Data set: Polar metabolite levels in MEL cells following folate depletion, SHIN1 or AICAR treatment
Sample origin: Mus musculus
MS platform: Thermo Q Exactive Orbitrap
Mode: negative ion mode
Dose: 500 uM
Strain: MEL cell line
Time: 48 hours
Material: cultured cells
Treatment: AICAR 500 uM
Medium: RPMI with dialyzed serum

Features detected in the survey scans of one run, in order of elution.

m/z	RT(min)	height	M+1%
156.075	4.90	1.1e5	-
169.062	4.95	1.1e5	-
116.025	4.97	4.2e5	-
108.020	4.97	3.8e5	-
133.040	4.97	2.6e5	-
141.020	4.97	1.6e5	-
156.056	4.97	1.4e5	-
115.030	4.97	1.0e5	-
113.996	4.97	9.4e4	-
319.067	5.04	1.8e5	-
252.110	5.04	1.4e5	-
395.046	5.07	2.9e5	-
401.057	5.07	1.8e5	-
376.069	5.07	1.3e5	-
429.078	5.07	9.6e4	-
311.088	5.09	1.5e5	-
349.058	5.16	6.6e5	9
277.073	5.16	1.3e5	-
378.085	5.19	9.3e5	-
258.061	5.19	8.1e5	11
130.051	5.19	5.6e5	-
154.998	5.19	4.9e5	-
365.053	5.19	4.6e5	-
367.051	5.19	4.6e5	-
287.004	5.19	4.6e5	-
244.046	5.19	4.2e5	-
123.020	5.19	3.9e5	-
239.067	5.19	3.6e5	-
463.089	5.19	3.4e5	-
214.035	5.19	3.2e5	-
136.028	5.19	3.0e5	-
333.027	5.19	2.9e5	-
288.053	5.19	2.8e5	-
294.993	5.19	2.7e5	-
230.067	5.19	2.6e5	-
377.088	5.19	2.5e5	-
346.058	5.19	2.3e5	35
289.056	5.19	2.3e5	-
259.045	5.19	2.1e5	-
103.999	5.19	2.0e5	-
263.057	5.19	2.0e5	-
348.062	5.19	1.7e5	-
257.030	5.19	1.6e5	-
217.016	5.19	1.5e5	-
82.954	5.19	1.4e5	-
185.056	5.19	1.4e5	-
279.053	5.19	1.4e5	-
131.046	5.19	1.4e5	-
203.019	5.19	1.3e5	-
261.048	5.19	1.3e5	-
158.993	5.19	1.3e5	-
405.096	5.19	1.2e5	-
216.051	5.19	1.2e5	-
139.015	5.19	1.2e5	-
305.051	5.19	1.1e5	-
116.959	5.19	1.1e5	-
307.030	5.19	1.1e5	-
249.025	5.19	1.1e5	-
259.009	5.19	1.1e5	-
239.140	5.19	1.0e5	-
268.046	5.19	9.9e4	-
283.057	5.19	9.9e4	-
257.041	5.19	9.7e4	-
273.072	5.19	9.5e4	-
229.046	5.19	9.2e4	-
236.077	5.19	8.8e4	-
229.035	5.19	8.8e4	-
332.043	5.19	8.8e4	-
341.080	5.19	8.7e4	-
102.056	5.19	8.6e4	-
201.040	5.19	8.6e4	-
151.051	5.21	4.1e5	-
90.010	5.21	3.9e5	-
322.078	5.21	3.0e5	-
230.030	5.21	1.4e5	-
94.005	5.21	8.5e4	-
157.013	5.23	3.3e5	-
212.094	5.23	1.1e5	-
402.068	5.23	1.0e5	-
195.041	5.23	9.9e4	-
91.040	5.28	9.6e4	-
82.041	5.35	5.7e5	-
95.025	5.35	4.1e5	-
177.078	5.35	2.9e5	-
138.067	5.35	2.6e5	-
216.089	5.35	2.3e5	-
184.063	5.35	2.2e5	-
104.025	5.35	2.0e5	-
134.072	5.35	1.9e5	-
153.067	5.35	1.5e5	-
149.083	5.35	1.3e5	-
191.094	5.35	1.3e5	-
126.067	5.35	1.2e5	-
103.040	5.35	1.2e5	-
133.060	5.35	1.1e5	-
125.024	5.35	1.1e5	-
91.022	5.35	1.0e5	-
406.080	5.35	1.0e5	-
149.055	5.35	9.5e4	-
393.031	5.35	8.5e4	-
